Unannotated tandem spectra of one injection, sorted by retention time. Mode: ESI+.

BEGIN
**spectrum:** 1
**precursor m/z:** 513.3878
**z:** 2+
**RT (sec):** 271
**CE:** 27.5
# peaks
89.060 / 100%
133.086 / 85%
177.112 / 31%
97.007 / 24%
71.086 / 14%
87.045 / 10%
85.102 / 10%
105.070 / 10%
149.117 / 9%
164.921 / 9%
97.010 / 9%
90.064 / 7%
221.139 / 7%
121.065 / 7%
END

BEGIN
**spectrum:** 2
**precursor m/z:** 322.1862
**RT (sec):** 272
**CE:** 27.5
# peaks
187.097 / 100%
97.007 / 82%
80.948 / 57%
197.217 / 35%
89.060 / 32%
157.050 / 30%
230.756 / 27%
278.330 / 26%
205.792 / 25%
229.215 / 24%
154.969 / 23%
57.962 / 21%
END

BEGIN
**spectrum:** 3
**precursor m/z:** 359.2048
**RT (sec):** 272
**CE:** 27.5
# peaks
164.921 / 100%
222.880 / 50%
232.908 / 18%
97.007 / 15%
96.922 / 14%
80.949 / 9%
91.055 / 8%
149.024 / 6%
224.226 / 6%
243.208 / 5%
245.024 / 5%
END

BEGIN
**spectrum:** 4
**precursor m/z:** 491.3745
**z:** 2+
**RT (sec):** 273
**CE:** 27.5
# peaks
89.060 / 100%
133.086 / 79%
177.112 / 24%
85.102 / 22%
149.118 / 21%
71.086 / 16%
221.139 / 12%
97.007 / 10%
105.070 / 10%
102.068 / 10%
222.880 / 10%
226.952 / 9%
218.919 / 9%
80.055 / 9%
END

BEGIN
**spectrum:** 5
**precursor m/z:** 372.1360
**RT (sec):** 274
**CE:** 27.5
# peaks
174.993 / 100%
90.977 / 96%
97.008 / 71%
327.078 / 69%
107.967 / 67%
98.985 / 64%
286.011 / 57%
82.946 / 55%
80.949 / 47%
133.105 / 46%
91.058 / 38%
129.055 / 36%
97.005 / 36%
366.741 / 30%
END

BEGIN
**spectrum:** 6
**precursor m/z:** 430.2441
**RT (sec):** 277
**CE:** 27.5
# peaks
158.964 / 100%
90.977 / 90%
97.007 / 83%
311.295 / 74%
226.952 / 46%
80.948 / 43%
339.345 / 21%
82.946 / 18%
216.923 / 18%
101.938 / 15%
172.171 / 13%
282.224 / 13%
271.143 / 13%
70.064 / 12%
END

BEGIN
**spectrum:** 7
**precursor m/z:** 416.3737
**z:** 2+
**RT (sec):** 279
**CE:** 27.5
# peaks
164.921 / 100%
65.898 / 95%
65.900 / 88%
222.879 / 76%
97.008 / 54%
232.908 / 47%
90.977 / 37%
280.962 / 23%
280.838 / 20%
599.265 / 19%
144.928 / 19%
747.568 / 18%
425.642 / 17%
75.986 / 17%
END

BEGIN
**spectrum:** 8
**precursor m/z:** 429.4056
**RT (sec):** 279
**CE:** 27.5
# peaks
338.342 / 100%
97.008 / 39%
359.028 / 29%
80.948 / 26%
164.921 / 24%
371.163 / 22%
107.967 / 17%
321.316 / 15%
82.946 / 15%
367.097 / 14%
155.947 / 14%
200.160 / 14%
91.058 / 14%
54.979 / 14%
END

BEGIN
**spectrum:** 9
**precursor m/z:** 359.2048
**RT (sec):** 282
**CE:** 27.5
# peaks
164.921 / 100%
66.088 / 58%
222.880 / 57%
232.908 / 19%
80.949 / 16%
97.008 / 16%
96.922 / 15%
90.977 / 7%
91.055 / 6%
176.218 / 5%
94.948 / 5%
50.075 / 5%
END

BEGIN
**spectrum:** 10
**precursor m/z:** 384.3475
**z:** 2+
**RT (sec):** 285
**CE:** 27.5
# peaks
102.092 / 100%
338.342 / 73%
66.412 / 72%
585.376 / 33%
97.007 / 31%
66.410 / 22%
97.102 / 20%
66.419 / 19%
66.418 / 18%
321.315 / 16%
303.306 / 16%
80.949 / 16%
412.606 / 13%
66.417 / 13%
END

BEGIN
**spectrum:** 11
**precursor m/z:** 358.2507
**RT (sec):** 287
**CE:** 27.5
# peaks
164.921 / 100%
91.055 / 99%
222.880 / 63%
215.083 / 57%
149.024 / 29%
275.141 / 22%
232.908 / 16%
97.007 / 15%
191.071 / 14%
96.922 / 14%
331.203 / 13%
209.081 / 13%
350.045 / 11%
337.216 / 11%
END

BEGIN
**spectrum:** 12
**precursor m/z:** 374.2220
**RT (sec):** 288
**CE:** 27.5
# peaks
374.222 / 100%
98.985 / 21%
97.008 / 17%
90.977 / 14%
164.921 / 9%
220.935 / 6%
306.852 / 6%
97.005 / 6%
296.042 / 6%
117.981 / 5%
82.075 / 5%
329.374 / 5%
371.814 / 5%
55.990 / 4%
END

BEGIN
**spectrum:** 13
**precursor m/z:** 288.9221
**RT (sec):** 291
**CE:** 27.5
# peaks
90.977 / 100%
220.935 / 20%
57.071 / 6%
97.006 / 5%
97.009 / 5%
END

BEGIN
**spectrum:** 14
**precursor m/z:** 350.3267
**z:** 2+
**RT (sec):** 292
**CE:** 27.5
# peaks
151.097 / 100%
89.060 / 47%
66.411 / 25%
164.921 / 19%
97.007 / 13%
133.086 / 12%
107.071 / 9%
85.102 / 8%
71.086 / 7%
90.977 / 7%
222.879 / 6%
80.949 / 5%
348.765 / 5%
57.071 / 5%
END

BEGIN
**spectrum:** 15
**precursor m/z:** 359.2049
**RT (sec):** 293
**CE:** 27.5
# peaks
164.921 / 100%
222.879 / 58%
97.008 / 17%
232.909 / 15%
96.922 / 11%
91.055 / 10%
149.024 / 9%
317.202 / 6%
319.361 / 6%
68.938 / 5%
316.799 / 5%
265.268 / 5%
242.874 / 5%
90.977 / 5%
END

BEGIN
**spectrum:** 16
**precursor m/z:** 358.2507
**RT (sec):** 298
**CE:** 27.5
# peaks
91.055 / 100%
164.921 / 90%
215.084 / 79%
149.023 / 57%
222.879 / 30%
97.008 / 26%
97.006 / 23%
275.141 / 20%
209.081 / 16%
90.978 / 14%
80.949 / 14%
113.154 / 13%
END

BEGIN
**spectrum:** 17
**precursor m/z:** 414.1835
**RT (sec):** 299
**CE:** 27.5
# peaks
302.145 / 100%
301.142 / 44%
189.016 / 26%
97.008 / 19%
171.006 / 18%
102.128 / 14%
80.949 / 12%
327.079 / 12%
90.977 / 11%
172.009 / 10%
82.946 / 10%
190.020 / 8%
369.125 / 7%
335.833 / 6%
END

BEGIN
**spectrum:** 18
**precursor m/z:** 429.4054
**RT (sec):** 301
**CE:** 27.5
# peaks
338.342 / 100%
359.029 / 73%
97.008 / 66%
218.920 / 28%
80.949 / 26%
167.056 / 24%
321.315 / 23%
90.977 / 21%
91.058 / 19%
164.920 / 18%
194.830 / 18%
82.946 / 18%
141.117 / 16%
188.095 / 16%
END

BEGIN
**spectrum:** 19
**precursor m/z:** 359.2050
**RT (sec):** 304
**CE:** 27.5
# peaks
164.921 / 100%
222.879 / 49%
232.908 / 16%
97.006 / 13%
96.922 / 13%
149.024 / 10%
80.949 / 10%
91.055 / 9%
107.967 / 8%
216.087 / 6%
86.871 / 6%
92.058 / 5%
153.944 / 5%
212.780 / 5%
END

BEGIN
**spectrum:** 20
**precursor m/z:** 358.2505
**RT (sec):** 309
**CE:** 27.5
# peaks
91.055 / 100%
164.921 / 71%
215.084 / 64%
149.024 / 56%
222.879 / 31%
97.009 / 23%
97.006 / 21%
159.021 / 20%
271.146 / 15%
275.141 / 14%
153.017 / 12%
212.902 / 11%
297.337 / 11%
301.251 / 11%
END

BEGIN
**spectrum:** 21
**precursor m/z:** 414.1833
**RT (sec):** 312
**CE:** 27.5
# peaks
302.145 / 100%
301.141 / 38%
171.005 / 17%
90.977 / 17%
189.016 / 17%
102.128 / 13%
97.008 / 13%
327.079 / 10%
80.949 / 10%
172.009 / 8%
190.019 / 6%
82.946 / 6%
164.921 / 6%
369.125 / 4%
END

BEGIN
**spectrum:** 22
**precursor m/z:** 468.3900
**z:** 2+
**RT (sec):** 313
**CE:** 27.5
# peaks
133.086 / 100%
66.108 / 75%
89.060 / 65%
283.175 / 55%
80.949 / 42%
216.923 / 41%
128.954 / 29%
177.112 / 27%
90.977 / 20%
97.006 / 14%
158.964 / 13%
97.009 / 13%
149.117 / 12%
66.107 / 12%
END

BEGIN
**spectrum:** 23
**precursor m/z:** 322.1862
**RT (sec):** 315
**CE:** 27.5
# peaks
97.007 / 100%
187.097 / 88%
299.062 / 58%
157.050 / 54%
80.948 / 47%
151.097 / 47%
147.998 / 46%
89.060 / 41%
249.925 / 32%
134.105 / 31%
107.967 / 31%
112.883 / 31%
107.071 / 30%
89.049 / 29%
END

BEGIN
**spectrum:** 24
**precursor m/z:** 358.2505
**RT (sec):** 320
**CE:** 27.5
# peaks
91.055 / 100%
164.921 / 86%
215.084 / 77%
222.880 / 47%
149.024 / 42%
97.007 / 35%
275.141 / 17%
155.177 / 12%
159.021 / 12%
153.161 / 11%
59.050 / 11%
209.062 / 10%
END

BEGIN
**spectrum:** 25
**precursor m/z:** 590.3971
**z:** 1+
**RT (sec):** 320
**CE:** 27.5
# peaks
363.172 / 100%
66.007 / 60%
419.235 / 58%
489.277 / 35%
545.339 / 20%
97.007 / 20%
423.230 / 17%
479.293 / 16%
433.213 / 14%
475.297 / 13%
307.110 / 12%
572.763 / 7%
506.794 / 6%
85.042 / 6%
END

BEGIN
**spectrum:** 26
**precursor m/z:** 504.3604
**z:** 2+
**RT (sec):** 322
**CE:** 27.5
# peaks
347.177 / 100%
403.240 / 70%
232.908 / 40%
407.235 / 32%
97.009 / 29%
459.302 / 29%
300.896 / 26%
463.298 / 24%
164.920 / 14%
519.362 / 12%
96.922 / 10%
232.897 / 9%
310.852 / 7%
504.358 / 7%
END

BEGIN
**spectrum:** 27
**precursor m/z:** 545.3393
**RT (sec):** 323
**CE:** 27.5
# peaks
363.172 / 100%
307.110 / 27%
423.230 / 23%
419.235 / 21%
489.278 / 9%
433.216 / 8%
367.168 / 8%
479.293 / 7%
97.006 / 7%
57.071 / 4%
END

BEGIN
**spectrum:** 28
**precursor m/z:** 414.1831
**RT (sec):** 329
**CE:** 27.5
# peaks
302.145 / 100%
301.142 / 53%
189.016 / 42%
190.019 / 22%
171.006 / 20%
172.009 / 11%
97.007 / 11%
102.128 / 10%
327.078 / 9%
90.977 / 9%
80.949 / 6%
164.921 / 4%
358.401 / 4%
395.475 / 4%
END

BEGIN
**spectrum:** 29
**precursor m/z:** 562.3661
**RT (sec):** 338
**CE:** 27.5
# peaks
363.172 / 100%
97.007 / 54%
419.234 / 44%
423.229 / 24%
479.294 / 23%
232.908 / 20%
290.867 / 19%
300.896 / 17%
164.921 / 15%
172.206 / 14%
433.215 / 14%
489.276 / 14%
307.109 / 13%
392.939 / 12%
END

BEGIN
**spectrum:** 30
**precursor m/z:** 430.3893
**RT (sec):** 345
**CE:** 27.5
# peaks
158.964 / 100%
90.977 / 85%
226.952 / 59%
60.082 / 49%
80.949 / 7%
311.294 / 6%
97.007 / 5%
END

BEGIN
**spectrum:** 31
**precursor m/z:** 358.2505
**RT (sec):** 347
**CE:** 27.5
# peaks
91.055 / 100%
215.084 / 71%
164.921 / 53%
159.021 / 35%
222.879 / 35%
149.024 / 34%
97.008 / 27%
275.141 / 24%
232.908 / 19%
331.204 / 16%
317.329 / 12%
175.016 / 11%
50.066 / 11%
END

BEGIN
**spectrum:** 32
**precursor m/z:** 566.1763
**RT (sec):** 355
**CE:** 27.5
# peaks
97.007 / 100%
226.952 / 40%
80.949 / 26%
415.059 / 20%
164.921 / 19%
555.662 / 18%
105.070 / 18%
563.008 / 18%
157.960 / 17%
192.103 / 17%
440.288 / 17%
77.871 / 16%
308.721 / 15%
79.952 / 15%
END

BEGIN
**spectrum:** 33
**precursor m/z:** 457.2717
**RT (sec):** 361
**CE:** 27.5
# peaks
457.278 / 100%
97.006 / 51%
135.914 / 25%
124.054 / 17%
108.010 / 17%
END

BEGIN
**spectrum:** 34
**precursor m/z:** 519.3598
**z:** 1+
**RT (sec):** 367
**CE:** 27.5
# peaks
60.082 / 100%
97.009 / 95%
97.006 / 92%
347.176 / 88%
467.538 / 55%
362.196 / 55%
175.166 / 51%
266.950 / 49%
182.228 / 49%
166.104 / 46%
70.964 / 46%
164.809 / 45%
165.961 / 44%
182.173 / 44%
END

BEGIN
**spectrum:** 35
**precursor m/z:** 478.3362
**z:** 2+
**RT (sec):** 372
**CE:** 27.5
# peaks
216.923 / 100%
88.113 / 50%
80.949 / 49%
355.070 / 38%
299.063 / 33%
90.977 / 32%
348.181 / 29%
349.184 / 27%
405.246 / 27%
158.964 / 27%
71.086 / 25%
226.952 / 22%
85.102 / 20%
223.064 / 17%
END

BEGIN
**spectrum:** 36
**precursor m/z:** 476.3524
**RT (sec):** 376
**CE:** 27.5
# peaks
347.178 / 100%
476.353 / 41%
403.240 / 28%
407.235 / 22%
291.115 / 19%
463.298 / 10%
END

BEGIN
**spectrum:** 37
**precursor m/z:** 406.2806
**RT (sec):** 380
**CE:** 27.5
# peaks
222.880 / 100%
185.081 / 89%
164.921 / 82%
360.325 / 61%
97.008 / 56%
80.949 / 40%
102.092 / 36%
97.006 / 28%
289.930 / 26%
258.120 / 26%
90.977 / 25%
88.930 / 24%
55.979 / 23%
318.340 / 22%
END

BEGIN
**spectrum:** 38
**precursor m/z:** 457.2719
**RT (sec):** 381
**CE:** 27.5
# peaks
97.008 / 100%
457.277 / 67%
80.949 / 42%
90.977 / 32%
107.967 / 22%
98.014 / 20%
140.098 / 20%
158.965 / 18%
50.898 / 14%
END

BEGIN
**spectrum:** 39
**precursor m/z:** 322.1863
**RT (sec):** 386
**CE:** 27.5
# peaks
97.007 / 100%
128.954 / 56%
80.949 / 56%
187.097 / 55%
147.998 / 47%
127.088 / 35%
125.127 / 32%
59.050 / 30%
137.905 / 29%
184.085 / 29%
98.941 / 28%
270.180 / 27%
66.025 / 26%
50.920 / 25%
END

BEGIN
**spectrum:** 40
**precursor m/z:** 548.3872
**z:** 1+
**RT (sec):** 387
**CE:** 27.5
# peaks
391.204 / 100%
447.267 / 68%
503.329 / 23%
363.172 / 19%
335.141 / 6%
451.262 / 6%
507.326 / 6%
307.109 / 5%
END

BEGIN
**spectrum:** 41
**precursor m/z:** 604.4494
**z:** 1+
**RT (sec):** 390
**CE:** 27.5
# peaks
102.128 / 100%
66.055 / 5%
END

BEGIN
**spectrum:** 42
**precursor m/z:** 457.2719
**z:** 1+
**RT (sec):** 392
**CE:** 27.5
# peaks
457.277 / 100%
97.007 / 58%
80.949 / 30%
356.353 / 19%
180.909 / 18%
115.067 / 17%
283.035 / 17%
281.741 / 16%
64.071 / 15%
122.975 / 15%
75.892 / 14%
END

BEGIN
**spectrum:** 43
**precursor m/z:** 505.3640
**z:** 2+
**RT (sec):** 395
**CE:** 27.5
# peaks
393.166 / 100%
393.210 / 89%
392.207 / 48%
449.273 / 41%
337.102 / 26%
404.244 / 24%
348.181 / 24%
216.923 / 22%
365.179 / 18%
226.952 / 14%
232.908 / 14%
449.228 / 11%
364.176 / 10%
300.896 / 10%
END

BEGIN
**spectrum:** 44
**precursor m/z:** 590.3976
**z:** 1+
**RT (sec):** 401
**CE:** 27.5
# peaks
363.172 / 100%
88.113 / 70%
419.235 / 47%
489.277 / 45%
97.007 / 29%
423.229 / 26%
433.214 / 25%
479.294 / 22%
545.338 / 13%
393.252 / 11%
367.167 / 10%
415.701 / 9%
361.306 / 9%
113.999 / 9%
END

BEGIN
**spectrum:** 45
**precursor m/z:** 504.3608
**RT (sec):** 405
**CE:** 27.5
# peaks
347.177 / 100%
392.207 / 40%
65.881 / 38%
391.204 / 27%
232.908 / 25%
403.241 / 21%
407.235 / 16%
65.883 / 15%
364.176 / 14%
448.269 / 14%
291.115 / 13%
463.297 / 13%
300.895 / 13%
97.006 / 12%
END

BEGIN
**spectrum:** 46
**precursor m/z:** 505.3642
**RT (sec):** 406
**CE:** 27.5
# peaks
216.923 / 100%
348.181 / 79%
232.908 / 74%
80.949 / 62%
404.243 / 58%
97.007 / 54%
107.967 / 43%
347.177 / 42%
226.952 / 40%
158.964 / 39%
164.921 / 37%
90.977 / 34%
393.166 / 31%
300.896 / 30%
END

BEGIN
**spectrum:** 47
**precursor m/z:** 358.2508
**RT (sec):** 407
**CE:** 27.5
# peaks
91.055 / 100%
164.921 / 89%
149.023 / 72%
215.083 / 64%
97.007 / 45%
222.880 / 39%
275.142 / 37%
159.021 / 24%
209.081 / 18%
271.146 / 15%
96.922 / 15%
205.087 / 12%
174.111 / 12%
166.080 / 12%
END

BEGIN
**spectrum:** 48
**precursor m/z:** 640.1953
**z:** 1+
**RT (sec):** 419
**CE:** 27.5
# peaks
97.007 / 100%
89.060 / 30%
232.908 / 28%
299.062 / 28%
300.895 / 27%
524.460 / 26%
376.026 / 26%
387.954 / 24%
609.791 / 23%
277.152 / 23%
302.168 / 21%
260.798 / 21%
319.171 / 21%
239.896 / 21%
END

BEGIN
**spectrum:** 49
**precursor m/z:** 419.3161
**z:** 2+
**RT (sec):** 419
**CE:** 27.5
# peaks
71.086 / 100%
149.024 / 77%
85.102 / 58%
65.751 / 29%
209.081 / 17%
191.071 / 15%
97.007 / 12%
164.921 / 9%
167.034 / 8%
65.749 / 8%
127.148 / 8%
224.876 / 6%
222.879 / 5%
END

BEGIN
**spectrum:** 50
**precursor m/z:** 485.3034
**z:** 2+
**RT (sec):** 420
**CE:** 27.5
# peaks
164.921 / 100%
97.008 / 98%
485.303 / 58%
80.949 / 53%
222.879 / 48%
232.908 / 44%
102.092 / 43%
97.005 / 40%
290.867 / 36%
107.967 / 32%
90.977 / 32%
280.839 / 31%
817.171 / 30%
148.945 / 30%
END

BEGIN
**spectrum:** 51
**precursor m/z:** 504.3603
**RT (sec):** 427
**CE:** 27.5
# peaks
347.178 / 100%
232.908 / 48%
403.240 / 35%
407.235 / 26%
300.896 / 25%
164.921 / 24%
291.115 / 24%
97.008 / 21%
96.922 / 21%
463.297 / 16%
391.205 / 10%
158.061 / 8%
97.005 / 8%
263.196 / 7%
END

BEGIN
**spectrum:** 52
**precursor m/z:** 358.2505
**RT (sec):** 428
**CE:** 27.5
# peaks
91.055 / 100%
164.921 / 84%
215.083 / 78%
149.023 / 42%
222.880 / 37%
97.006 / 30%
275.141 / 28%
97.009 / 25%
96.922 / 21%
209.081 / 20%
90.977 / 14%
191.070 / 13%
271.146 / 13%
232.104 / 12%
END

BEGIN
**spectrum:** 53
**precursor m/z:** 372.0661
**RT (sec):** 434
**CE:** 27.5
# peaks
129.055 / 100%
147.065 / 96%
98.985 / 79%
97.008 / 78%
90.977 / 77%
174.993 / 63%
82.945 / 53%
327.079 / 47%
107.967 / 42%
91.058 / 39%
101.060 / 37%
130.058 / 37%
356.047 / 32%
120.955 / 32%
END

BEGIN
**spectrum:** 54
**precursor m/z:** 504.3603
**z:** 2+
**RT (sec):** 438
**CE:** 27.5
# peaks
347.177 / 100%
232.908 / 65%
403.241 / 60%
300.896 / 49%
407.236 / 22%
232.897 / 17%
463.298 / 16%
459.303 / 14%
392.207 / 14%
97.009 / 13%
242.926 / 12%
96.922 / 11%
97.005 / 11%
291.115 / 9%
END

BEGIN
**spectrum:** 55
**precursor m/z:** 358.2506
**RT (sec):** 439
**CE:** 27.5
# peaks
91.055 / 100%
215.084 / 94%
164.921 / 80%
222.880 / 54%
149.024 / 53%
97.008 / 39%
275.141 / 30%
96.922 / 25%
90.977 / 21%
232.907 / 17%
80.949 / 16%
232.082 / 16%
208.841 / 15%
273.320 / 15%
END

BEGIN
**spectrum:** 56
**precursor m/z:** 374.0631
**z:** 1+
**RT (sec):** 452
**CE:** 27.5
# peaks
97.006 / 100%
98.985 / 54%
90.977 / 35%
174.992 / 31%
328.031 / 24%
159.041 / 23%
54.986 / 23%
61.059 / 21%
142.871 / 19%
END

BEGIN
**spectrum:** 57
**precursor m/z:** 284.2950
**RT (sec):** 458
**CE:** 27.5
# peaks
284.295 / 100%
80.949 / 23%
147.998 / 13%
164.921 / 8%
90.977 / 5%
97.008 / 4%
62.983 / 4%
98.985 / 2%
160.976 / 2%
81.071 / 1%
82.070 / 1%
227.825 / 1%
63.000 / 1%
114.962 / 1%
END

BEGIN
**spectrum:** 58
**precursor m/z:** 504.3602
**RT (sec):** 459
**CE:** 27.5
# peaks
347.177 / 100%
232.908 / 67%
300.896 / 42%
403.240 / 40%
97.008 / 38%
96.922 / 28%
407.236 / 27%
291.115 / 20%
232.898 / 18%
80.949 / 16%
164.921 / 16%
351.992 / 12%
134.148 / 11%
77.973 / 11%
END

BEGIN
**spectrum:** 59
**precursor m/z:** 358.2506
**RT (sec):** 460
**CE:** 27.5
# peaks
65.882 / 100%
164.921 / 48%
215.084 / 47%
91.055 / 46%
97.007 / 35%
149.024 / 19%
222.880 / 19%
90.977 / 13%
159.021 / 12%
275.141 / 11%
271.146 / 8%
96.922 / 8%
136.117 / 7%
221.263 / 7%
END

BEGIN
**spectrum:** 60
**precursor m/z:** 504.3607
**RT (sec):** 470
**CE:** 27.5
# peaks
347.178 / 100%
232.908 / 70%
403.239 / 27%
300.895 / 25%
97.006 / 20%
291.115 / 20%
407.236 / 19%
164.921 / 18%
96.922 / 18%
463.298 / 14%
97.009 / 13%
410.092 / 9%
280.862 / 9%
82.099 / 9%
END

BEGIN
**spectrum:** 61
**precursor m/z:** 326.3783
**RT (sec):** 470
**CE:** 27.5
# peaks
326.379 / 100%
98.985 / 30%
159.042 / 8%
65.882 / 7%
174.993 / 7%
97.008 / 3%
59.050 / 3%
117.091 / 2%
END

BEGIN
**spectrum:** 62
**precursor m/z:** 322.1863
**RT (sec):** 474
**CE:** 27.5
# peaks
187.097 / 100%
97.006 / 80%
143.071 / 46%
107.967 / 39%
80.949 / 36%
157.050 / 34%
128.954 / 33%
274.720 / 29%
100.944 / 28%
71.103 / 27%
63.997 / 24%
END

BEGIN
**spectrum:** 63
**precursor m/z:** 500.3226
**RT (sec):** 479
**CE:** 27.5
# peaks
158.964 / 100%
90.977 / 71%
97.006 / 59%
97.009 / 52%
102.128 / 51%
226.952 / 45%
238.853 / 32%
220.065 / 32%
368.263 / 29%
344.734 / 28%
119.859 / 27%
346.746 / 27%
202.075 / 26%
94.965 / 24%
END

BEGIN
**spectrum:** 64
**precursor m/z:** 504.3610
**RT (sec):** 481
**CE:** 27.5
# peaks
347.178 / 100%
232.908 / 97%
300.896 / 71%
407.236 / 35%
164.921 / 29%
403.240 / 29%
96.923 / 27%
97.009 / 24%
291.115 / 24%
97.006 / 21%
335.038 / 13%
106.951 / 13%
229.819 / 12%
168.988 / 12%
END

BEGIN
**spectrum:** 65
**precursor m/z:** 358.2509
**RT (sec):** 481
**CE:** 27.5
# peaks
65.882 / 100%
91.055 / 89%
215.083 / 77%
164.921 / 74%
149.024 / 49%
222.879 / 45%
97.006 / 33%
275.140 / 22%
97.009 / 18%
175.016 / 17%
96.922 / 17%
232.909 / 16%
209.082 / 15%
55.064 / 15%
END

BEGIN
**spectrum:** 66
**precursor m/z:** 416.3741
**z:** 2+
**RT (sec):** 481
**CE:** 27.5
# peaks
65.631 / 100%
222.880 / 44%
97.007 / 38%
164.921 / 21%
65.633 / 20%
232.909 / 14%
280.838 / 12%
96.923 / 12%
147.066 / 8%
144.928 / 7%
74.657 / 7%
166.229 / 7%
536.835 / 7%
177.365 / 6%
END

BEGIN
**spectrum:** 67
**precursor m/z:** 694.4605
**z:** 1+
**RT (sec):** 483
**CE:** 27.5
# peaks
565.308 / 100%
621.372 / 85%
603.361 / 35%
415.204 / 34%
677.432 / 32%
547.298 / 30%
509.245 / 28%
491.235 / 28%
226.952 / 27%
97.008 / 25%
218.920 / 24%
659.424 / 18%
471.267 / 17%
203.144 / 9%
END

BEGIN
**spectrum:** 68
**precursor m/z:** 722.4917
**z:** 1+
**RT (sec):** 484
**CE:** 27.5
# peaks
621.371 / 100%
565.309 / 90%
547.298 / 52%
677.435 / 50%
415.204 / 36%
603.361 / 34%
97.008 / 31%
509.246 / 28%
491.236 / 19%
659.423 / 11%
495.267 / 10%
57.071 / 9%
216.924 / 8%
551.332 / 7%
END

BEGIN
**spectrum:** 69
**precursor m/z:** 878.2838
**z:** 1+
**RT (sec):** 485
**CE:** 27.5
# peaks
226.952 / 100%
97.006 / 79%
216.923 / 77%
90.977 / 49%
359.668 / 45%
527.917 / 44%
158.964 / 40%
495.433 / 39%
84.931 / 39%
218.921 / 39%
745.820 / 39%
166.178 / 39%
639.663 / 38%
459.386 / 38%
END

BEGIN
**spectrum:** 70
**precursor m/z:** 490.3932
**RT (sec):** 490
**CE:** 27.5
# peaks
158.964 / 100%
90.977 / 82%
218.920 / 72%
226.952 / 69%
97.008 / 51%
82.945 / 49%
306.852 / 14%
80.949 / 13%
347.177 / 13%
348.084 / 11%
185.086 / 11%
342.716 / 11%
287.185 / 11%
107.010 / 11%
END

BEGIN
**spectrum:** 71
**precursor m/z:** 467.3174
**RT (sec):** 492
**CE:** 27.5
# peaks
467.318 / 100%
97.007 / 16%
80.949 / 6%
150.116 / 5%
331.098 / 5%
147.998 / 5%
282.280 / 5%
139.093 / 5%
109.928 / 5%
89.009 / 4%
167.950 / 4%
96.073 / 4%
342.953 / 4%
END

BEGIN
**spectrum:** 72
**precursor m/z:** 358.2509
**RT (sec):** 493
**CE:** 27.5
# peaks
91.055 / 100%
164.921 / 70%
215.083 / 43%
97.006 / 40%
149.024 / 36%
275.141 / 27%
97.009 / 24%
222.879 / 22%
91.058 / 14%
271.146 / 13%
98.985 / 13%
147.097 / 11%
341.357 / 11%
192.790 / 11%
END

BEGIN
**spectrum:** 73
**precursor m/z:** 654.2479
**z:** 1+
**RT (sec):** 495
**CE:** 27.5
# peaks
65.942 / 100%
581.240 / 18%
65.940 / 17%
97.006 / 17%
97.009 / 15%
216.924 / 14%
154.816 / 8%
322.109 / 7%
129.970 / 7%
END

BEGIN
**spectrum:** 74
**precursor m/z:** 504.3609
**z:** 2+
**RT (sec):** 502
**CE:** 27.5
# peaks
347.177 / 100%
232.908 / 63%
300.895 / 60%
403.240 / 48%
407.235 / 33%
97.008 / 26%
164.921 / 17%
232.897 / 15%
463.297 / 13%
519.358 / 12%
96.922 / 10%
897.909 / 10%
459.302 / 10%
367.443 / 10%
END

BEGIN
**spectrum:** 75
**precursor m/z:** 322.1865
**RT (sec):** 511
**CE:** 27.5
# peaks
187.097 / 100%
97.006 / 67%
97.009 / 54%
80.949 / 51%
173.082 / 41%
128.954 / 38%
128.071 / 37%
203.129 / 36%
97.105 / 34%
198.238 / 33%
111.044 / 32%
233.114 / 30%
87.876 / 29%
END

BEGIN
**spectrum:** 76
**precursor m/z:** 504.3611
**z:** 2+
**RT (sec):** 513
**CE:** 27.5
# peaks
347.177 / 100%
232.908 / 66%
300.896 / 59%
403.240 / 34%
463.298 / 22%
97.006 / 18%
232.897 / 17%
407.235 / 16%
459.305 / 13%
96.922 / 12%
97.009 / 11%
757.808 / 11%
164.921 / 10%
869.528 / 10%
END

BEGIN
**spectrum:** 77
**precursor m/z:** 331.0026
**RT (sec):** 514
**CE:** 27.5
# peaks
98.985 / 100%
159.042 / 27%
66.009 / 16%
176.990 / 14%
80.948 / 13%
174.993 / 8%
66.011 / 8%
97.009 / 7%
97.006 / 5%
END

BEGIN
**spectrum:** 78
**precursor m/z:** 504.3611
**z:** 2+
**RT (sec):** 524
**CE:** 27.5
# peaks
347.177 / 100%
300.895 / 93%
232.908 / 76%
403.240 / 58%
96.922 / 37%
232.897 / 31%
97.008 / 31%
164.921 / 26%
463.298 / 23%
407.235 / 21%
459.302 / 12%
128.954 / 12%
561.370 / 11%
89.061 / 11%
END

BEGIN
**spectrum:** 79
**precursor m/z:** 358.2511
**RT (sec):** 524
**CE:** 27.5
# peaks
215.083 / 100%
91.055 / 95%
164.921 / 52%
222.880 / 44%
97.008 / 38%
149.023 / 38%
90.977 / 24%
96.923 / 22%
232.908 / 20%
97.005 / 16%
275.142 / 15%
209.081 / 15%
131.125 / 14%
133.842 / 14%
END

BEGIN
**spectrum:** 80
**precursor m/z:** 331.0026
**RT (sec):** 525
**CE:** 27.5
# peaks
98.985 / 100%
159.042 / 24%
80.949 / 14%
176.990 / 12%
97.007 / 9%
174.993 / 6%
END

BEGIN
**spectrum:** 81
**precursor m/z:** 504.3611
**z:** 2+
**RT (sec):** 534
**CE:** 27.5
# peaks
347.178 / 100%
232.908 / 86%
300.896 / 79%
403.240 / 65%
463.297 / 31%
96.922 / 27%
407.235 / 26%
232.897 / 26%
151.097 / 25%
97.006 / 23%
97.009 / 21%
757.801 / 16%
519.360 / 15%
1003.871 / 14%
END

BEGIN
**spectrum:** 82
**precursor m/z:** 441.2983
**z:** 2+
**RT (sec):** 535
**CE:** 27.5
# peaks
441.298 / 100%
66.379 / 17%
90.977 / 15%
66.377 / 11%
158.965 / 11%
102.092 / 8%
315.157 / 7%
97.009 / 6%
334.729 / 6%
234.178 / 6%
97.006 / 5%
216.123 / 5%
757.737 / 4%
122.929 / 4%
END

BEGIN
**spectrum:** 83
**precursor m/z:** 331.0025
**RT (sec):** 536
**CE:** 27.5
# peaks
98.985 / 100%
159.042 / 29%
176.989 / 14%
80.948 / 11%
174.992 / 8%
97.008 / 6%
204.914 / 5%
100.989 / 4%
97.006 / 4%
END

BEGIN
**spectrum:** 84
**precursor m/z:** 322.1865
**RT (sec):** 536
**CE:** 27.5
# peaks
97.007 / 100%
187.097 / 95%
128.954 / 94%
80.949 / 49%
157.050 / 44%
115.076 / 38%
109.892 / 35%
89.060 / 32%
97.066 / 31%
63.025 / 30%
END

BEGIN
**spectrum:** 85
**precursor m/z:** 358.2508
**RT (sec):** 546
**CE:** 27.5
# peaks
91.055 / 100%
164.921 / 92%
215.084 / 69%
149.024 / 57%
222.879 / 52%
97.007 / 44%
275.141 / 31%
96.922 / 17%
271.146 / 16%
90.977 / 11%
222.869 / 11%
159.020 / 11%
197.959 / 10%
258.267 / 10%
END

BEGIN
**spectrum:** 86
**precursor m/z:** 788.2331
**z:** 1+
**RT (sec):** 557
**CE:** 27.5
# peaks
66.056 / 100%
226.952 / 63%
66.054 / 57%
97.008 / 36%
89.060 / 29%
90.977 / 27%
216.924 / 24%
158.964 / 24%
243.942 / 16%
378.204 / 15%
299.061 / 15%
268.305 / 15%
133.086 / 14%
93.995 / 13%
END

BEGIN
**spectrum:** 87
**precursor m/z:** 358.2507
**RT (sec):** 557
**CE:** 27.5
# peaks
91.055 / 100%
215.084 / 68%
164.921 / 67%
149.024 / 67%
65.881 / 65%
222.880 / 56%
275.141 / 42%
97.009 / 35%
159.021 / 21%
96.922 / 21%
106.997 / 14%
62.962 / 13%
331.204 / 13%
191.071 / 12%
END

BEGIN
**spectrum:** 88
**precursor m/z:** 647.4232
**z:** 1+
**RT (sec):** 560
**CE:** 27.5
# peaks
647.423 / 100%
479.236 / 7%
423.173 / 4%
71.936 / 4%
535.298 / 3%
71.934 / 2%
97.007 / 2%
379.301 / 1%
367.111 / 1%
539.295 / 1%
373.669 / 1%
97.009 / 1%
341.333 / 1%
242.827 / 1%
END

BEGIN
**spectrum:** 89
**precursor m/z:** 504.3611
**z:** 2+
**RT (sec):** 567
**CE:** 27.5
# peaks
347.178 / 100%
232.908 / 66%
300.895 / 53%
403.241 / 41%
299.062 / 36%
300.063 / 28%
97.007 / 26%
96.922 / 21%
167.056 / 20%
407.235 / 18%
71.086 / 17%
91.058 / 17%
463.297 / 16%
151.097 / 15%
END

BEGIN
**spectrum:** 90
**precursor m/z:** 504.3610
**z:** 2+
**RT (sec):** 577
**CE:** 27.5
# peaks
232.908 / 100%
300.896 / 99%
347.178 / 92%
300.062 / 71%
299.062 / 62%
403.240 / 57%
167.056 / 46%
232.897 / 28%
164.921 / 27%
459.303 / 27%
463.298 / 26%
96.922 / 26%
91.058 / 24%
407.235 / 22%
END

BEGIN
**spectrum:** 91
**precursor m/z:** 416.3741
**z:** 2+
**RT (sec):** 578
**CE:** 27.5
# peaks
66.083 / 100%
345.978 / 38%
97.007 / 33%
222.879 / 32%
91.058 / 27%
164.921 / 23%
232.908 / 17%
280.838 / 11%
263.378 / 10%
132.316 / 10%
64.650 / 10%
667.275 / 10%
397.581 / 10%
211.045 / 9%
END

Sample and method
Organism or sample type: Homo sapiens
Mass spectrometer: Thermo Q Exactive Orbitrap
Preparation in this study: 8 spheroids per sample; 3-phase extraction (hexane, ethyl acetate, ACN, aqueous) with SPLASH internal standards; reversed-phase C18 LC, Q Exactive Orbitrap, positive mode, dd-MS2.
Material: Adipocyte spheroids
Time: day 19
Treatment: adipogenic differentiation cocktail
Extract: hexane phase
Strain: TERT-hWA
Method: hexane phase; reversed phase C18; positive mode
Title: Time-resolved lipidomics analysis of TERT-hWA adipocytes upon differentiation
